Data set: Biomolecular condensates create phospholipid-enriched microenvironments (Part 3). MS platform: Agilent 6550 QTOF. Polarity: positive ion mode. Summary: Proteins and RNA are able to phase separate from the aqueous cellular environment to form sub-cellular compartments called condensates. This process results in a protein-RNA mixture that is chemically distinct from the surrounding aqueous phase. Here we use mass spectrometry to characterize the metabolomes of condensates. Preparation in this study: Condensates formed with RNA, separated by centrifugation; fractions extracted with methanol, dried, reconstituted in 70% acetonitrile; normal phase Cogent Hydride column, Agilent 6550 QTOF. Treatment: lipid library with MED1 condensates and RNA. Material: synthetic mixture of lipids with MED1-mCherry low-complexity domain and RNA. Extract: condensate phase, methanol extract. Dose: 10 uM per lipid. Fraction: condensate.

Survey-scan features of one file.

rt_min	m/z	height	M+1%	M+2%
1.14	209.189	1.6e4	-	-
1.16	309.171	2.3e4	-	-
1.16	267.123	2.1e4	-	-
1.16	330.265	2.0e4	-	-
1.16	553.275	1.9e4	-	-
1.16	372.315	1.7e4	-	-
1.16	482.406	1.7e4	-	-
1.16	328.286	1.7e4	-	-
1.16	251.199	1.7e4	-	-
1.16	585.430	1.6e4	-	-
1.18	254.175	3.6e4	-	-
1.18	283.263	3.4e4	-	-
1.18	149.060	2.7e4	-	-
1.18	341.305	2.4e4	-	-
1.18	246.170	2.1e4	-	-
1.18	256.263	1.8e4	-	-
1.18	325.309	1.7e4	-	-
1.18	255.124	1.7e4	-	-
1.18	329.271	1.7e4	-	-
1.18	265.253	1.7e4	-	-
1.18	496.422	1.6e4	-	-
1.18	259.158	1.6e4	-	-
1.18	259.193	1.6e4	-	-
1.18	222.149	1.6e4	-	-
1.19	297.279	3.8e4	-	-
1.19	468.390	3.8e4	-	-
1.19	243.159	2.4e4	-	-
1.19	167.107	1.9e4	-	-
1.19	363.362	1.8e4	-	-
1.19	211.133	1.8e4	-	-
1.19	267.159	1.7e4	-	-
1.19	197.118	1.6e4	-	-
1.19	253.180	1.6e4	-	-
1.19	253.215	1.6e4	-	-
1.19	356.319	1.5e4	-	-
1.19	244.191	1.5e4	-	-
1.19	369.301	1.4e4	-	-
1.19	532.354	1.4e4	-	-
1.19	309.280	1.3e4	-	-
1.21	354.229	6.6e4	-	-
1.21	335.331	6.1e4	-	-
1.21	154.086	5.3e4	-	-
1.21	165.054	5.1e4	-	-
1.21	219.138	5.1e4	-	-
1.21	276.195	4.8e4	-	-
1.21	59.059	4.6e4	-	-
1.21	307.300	4.4e4	-	-
1.21	545.350	4.1e4	46	-
1.21	207.065	3.6e4	-	-
1.21	313.273	3.3e4	-	-
1.21	299.258	3.0e4	-	-
1.21	565.275	2.6e4	-	-
1.21	267.196	2.6e4	-	-
1.21	327.289	2.5e4	-	-
1.21	315.257	2.4e4	-	-
1.21	349.346	2.4e4	-	-
1.21	131.082	2.2e4	-	-
1.21	355.320	2.2e4	-	-
1.21	229.144	2.1e4	-	-
1.21	284.295	2.0e4	-	-
1.21	280.190	2.0e4	-	-
1.21	223.169	2.0e4	-	-
1.21	181.122	2.0e4	-	-
1.21	196.170	1.9e4	-	-
1.21	278.181	1.9e4	-	-
1.21	243.195	1.8e4	-	-
1.21	267.229	1.8e4	-	-
1.21	220.144	1.8e4	-	-
1.21	210.117	1.8e4	-	-
1.21	354.286	1.7e4	-	-
1.21	281.248	1.7e4	-	-
1.21	265.181	1.6e4	-	-
1.21	287.227	1.6e4	-	-
1.21	197.153	1.6e4	-	-
1.21	183.102	1.6e4	-	-
1.21	273.208	1.6e4	-	-
1.21	225.184	1.6e4	-	-
1.21	308.279	1.5e4	-	-
1.21	289.250	1.5e4	-	-
1.21	273.174	1.5e4	-	-
1.21	95.085	1.5e4	-	-
1.21	322.295	1.4e4	-	-
1.21	215.128	1.4e4	-	-
1.21	316.251	1.4e4	-	-
1.21	327.078	1.4e4	-	-
1.21	281.210	1.4e4	-	-
1.21	261.242	1.4e4	-	-
1.21	302.235	1.3e4	-	-
1.22	351.227	6.5e4	24	-
1.22	816.557	4.1e4	64	-
1.22	257.176	2.8e4	-	-
1.22	301.239	2.0e4	-	-
1.22	199.134	1.9e4	-	-
1.22	230.175	1.9e4	-	-
1.22	286.239	1.7e4	-	-
1.22	343.287	1.6e4	-	-
1.22	111.044	1.6e4	-	-
1.22	313.145	1.5e4	-	-
1.22	279.231	1.5e4	-	-
1.22	278.211	1.4e4	-	-
1.24	760.494	3.1e4	-	-
1.24	1194.817	1.9e4	-	-
1.24	512.417	1.4e4	-	-
1.27	901.346	2.5e4	-	-
1.27	739.376	2.4e4	39	-
1.27	914.432	1.7e4	-	-
1.27	891.357	9.4e3	-	-
1.29	1177.459	5.1e4	70	27
1.29	943.422	4.3e4	66	21
1.29	711.345	2.8e4	-	-
1.29	219.174	2.4e4	-	-
1.29	907.350	2.1e4	68	-
1.29	548.503	1.7e4	41	-
1.29	776.583	1.3e4	-	-
1.29	564.429	1.0e4	-	-
1.29	741.388	8.1e3	-	-
1.29	713.358	8.0e3	-	-
1.31	1344.576	3.9e4	187	-
1.31	902.897	3.6e4	-	-
1.31	905.391	2.9e4	26	-
1.31	683.314	2.3e4	33	-
1.31	904.874	2.0e4	76	-
1.31	776.232	1.1e4	60	56
1.31	616.479	9.4e3	-	-
1.31	670.468	9.2e3	-	-
1.31	746.605	7.9e3	-	-
1.31	753.354	7.0e3	-	-
1.32	1342.927	2.9e4	91	47
1.32	1221.047	2.4e4	92	-
1.32	623.386	1.6e4	-	-
1.32	607.391	1.6e4	-	-
1.32	627.251	1.4e4	-	-
1.32	963.659	1.4e4	65	-
1.32	702.214	1.2e4	-	-
1.32	1325.900	1.0e4	-	-
1.32	685.326	9.3e3	-	-
1.32	1063.711	9.1e3	-	-
1.32	708.511	8.7e3	-	-
1.32	923.325	4.5e3	-	-
1.34	598.389	4.3e4	45	-
1.34	647.459	3.2e4	45	-
1.34	419.315	3.2e4	-	-
1.34	695.359	2.6e4	48	-
1.34	763.554	2.3e4	51	-
1.34	547.460	2.2e4	-	-
1.34	863.607	2.1e4	56	-
1.34	968.486	1.9e4	60	-
1.34	744.592	1.5e4	59	-
1.34	575.489	1.4e4	-	-
1.34	669.333	1.3e4	-	-
1.34	586.438	1.3e4	-	-
1.34	727.566	9.4e3	-	-
1.34	1041.655	8.3e3	-	-
1.34	679.446	8.1e3	-	-
1.36	473.317	6.7e4	44	-
1.36	537.191	6.5e4	37	-
1.36	741.497	5.9e4	50	16
1.36	518.368	3.6e4	36	-
1.36	841.550	3.4e4	56	-
1.36	487.331	3.2e4	-	-
1.36	726.371	2.7e4	41	-
1.36	583.386	2.5e4	53	-
1.36	436.284	2.4e4	-	-
1.36	411.045	2.4e4	-	-
1.36	798.392	2.1e4	54	-
1.36	941.602	1.7e4	70	-
1.36	519.180	1.7e4	-	-
1.36	1048.441	1.5e4	-	-
1.36	406.232	1.2e4	-	-
1.36	269.154	1.2e4	-	-
1.36	670.337	1.1e4	-	-
1.36	589.461	1.0e4	-	-
1.37	149.022	6.4e4	-	-
1.37	489.225	6.0e4	35	-
1.37	405.266	5.9e4	-	-
1.37	541.392	4.3e4	-	-
1.37	628.296	3.6e4	-	-
1.37	525.280	3.6e4	-	-
1.37	171.137	3.4e4	-	-
1.37	523.176	3.4e4	-	-
1.37	522.250	3.1e4	-	-
1.37	613.301	2.9e4	-	-
1.37	633.341	2.6e4	-	-
1.37	590.291	2.0e4	-	-
1.37	406.201	2.0e4	-	-
1.37	578.390	1.9e4	-	-
1.37	621.312	1.3e4	-	-
1.37	800.407	1.3e4	-	-
1.37	403.306	1.3e4	-	-
1.37	820.427	1.3e4	-	-
1.37	848.410	1.1e4	-	-
1.37	327.174	9.9e3	-	-
1.37	702.346	9.7e3	-	-
1.39	579.498	6.8e4	41	-
1.39	467.227	5.8e4	-	-
1.39	576.303	5.5e4	-	-
1.39	225.112	5.2e4	-	-
1.39	562.321	4.8e4	-	-
1.39	337.200	4.2e4	-	-
1.39	147.079	4.0e4	-	-
